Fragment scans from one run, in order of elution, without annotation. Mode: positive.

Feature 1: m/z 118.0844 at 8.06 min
mz,intensity
106.519,12
115.943,7
118.084,100

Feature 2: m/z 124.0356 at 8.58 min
mz,intensity
84.041,20
84.954,24
114.973,30
124.033,100

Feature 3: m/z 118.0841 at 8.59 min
mz,intensity
96.514,11
109.526,10
115.522,16
118.087,100

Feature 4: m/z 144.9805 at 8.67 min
mz,intensity
97.995,6
116.001,12
121.964,100
131.960,13
133.951,7
140.027,10
144.980,68

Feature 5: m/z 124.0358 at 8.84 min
mz,intensity
107.056,11
124.034,100

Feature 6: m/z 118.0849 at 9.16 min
mz,intensity
94.943,5
109.432,12
109.473,7
109.587,7
109.688,6
118.086,100

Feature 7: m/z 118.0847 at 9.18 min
mz,intensity
76.931,6
89.014,12
118.083,100

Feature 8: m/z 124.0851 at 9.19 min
mz,intensity
115.962,7
124.085,100

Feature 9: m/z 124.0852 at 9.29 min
mz,intensity
115.964,4
124.086,100

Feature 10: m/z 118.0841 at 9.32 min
mz,intensity
76.932,7
93.942,6
94.944,9
118.084,100

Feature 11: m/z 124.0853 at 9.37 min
mz,intensity
84.962,5
100.040,12
124.085,100

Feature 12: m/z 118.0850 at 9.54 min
mz,intensity
87.507,12
104.938,7
107.503,12
118.086,100

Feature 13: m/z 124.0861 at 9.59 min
mz,intensity
82.926,10
84.959,5
124.084,100

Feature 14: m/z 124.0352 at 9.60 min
mz,intensity
79.055,24
82.926,11
124.035,100

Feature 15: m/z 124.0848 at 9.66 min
mz,intensity
111.016,7
115.960,4
124.085,100

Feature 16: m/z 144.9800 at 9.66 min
mz,intensity
84.960,5
102.967,5
105.954,4
121.964,100
122.937,7
123.971,6
124.083,6
131.959,35
133.959,10
144.979,30

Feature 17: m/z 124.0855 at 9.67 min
mz,intensity
81.942,5
83.060,9
117.956,9
124.086,100

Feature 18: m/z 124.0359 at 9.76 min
mz,intensity
84.958,27
124.035,100

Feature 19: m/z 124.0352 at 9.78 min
mz,intensity
107.025,100
110.931,67
124.037,53

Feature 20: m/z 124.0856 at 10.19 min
mz,intensity
123.077,7
123.956,5
124.036,31
124.085,100

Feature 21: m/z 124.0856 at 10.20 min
mz,intensity
83.061,5
124.086,100

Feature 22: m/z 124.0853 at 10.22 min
mz,intensity
99.947,5
124.087,100

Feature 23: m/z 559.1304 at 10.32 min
mz,intensity
116.915,6
223.067,8
225.059,5
227.037,5
245.151,8
250.019,6
285.025,5
355.047,5
373.101,11
375.094,4
395.197,9
459.217,4
488.853,4
559.131,100

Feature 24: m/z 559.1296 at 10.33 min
mz,intensity
225.062,2
241.021,3
268.007,6
287.014,4
299.075,6
300.059,3
317.200,4
357.063,4
373.079,3
373.112,3
422.245,4
497.762,5
505.335,4
559.132,100

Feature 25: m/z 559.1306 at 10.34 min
mz,intensity
194.958,2
223.057,3
229.004,2
259.178,3
295.948,4
372.102,3
373.099,5
374.095,5
472.574,2
492.601,3
527.214,2
546.129,2
557.024,3
559.129,100

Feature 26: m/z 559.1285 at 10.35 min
mz,intensity
168.036,3
193.084,3
210.804,3
223.062,6
227.031,2
357.190,3
359.844,2
373.085,4
383.195,3
391.846,3
479.781,3
513.866,3
535.995,3
559.129,100

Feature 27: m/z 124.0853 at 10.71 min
mz,intensity
101.947,5
108.060,4
115.962,4
124.086,100

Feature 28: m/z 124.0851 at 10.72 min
mz,intensity
83.059,2
115.969,3
116.969,8
124.085,100

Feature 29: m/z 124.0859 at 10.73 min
mz,intensity
107.061,9
116.957,6
124.085,100

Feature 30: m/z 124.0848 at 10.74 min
mz,intensity
83.061,5
101.017,6
101.950,6
124.086,100

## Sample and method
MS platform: maXis 4G
Run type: blank
Project: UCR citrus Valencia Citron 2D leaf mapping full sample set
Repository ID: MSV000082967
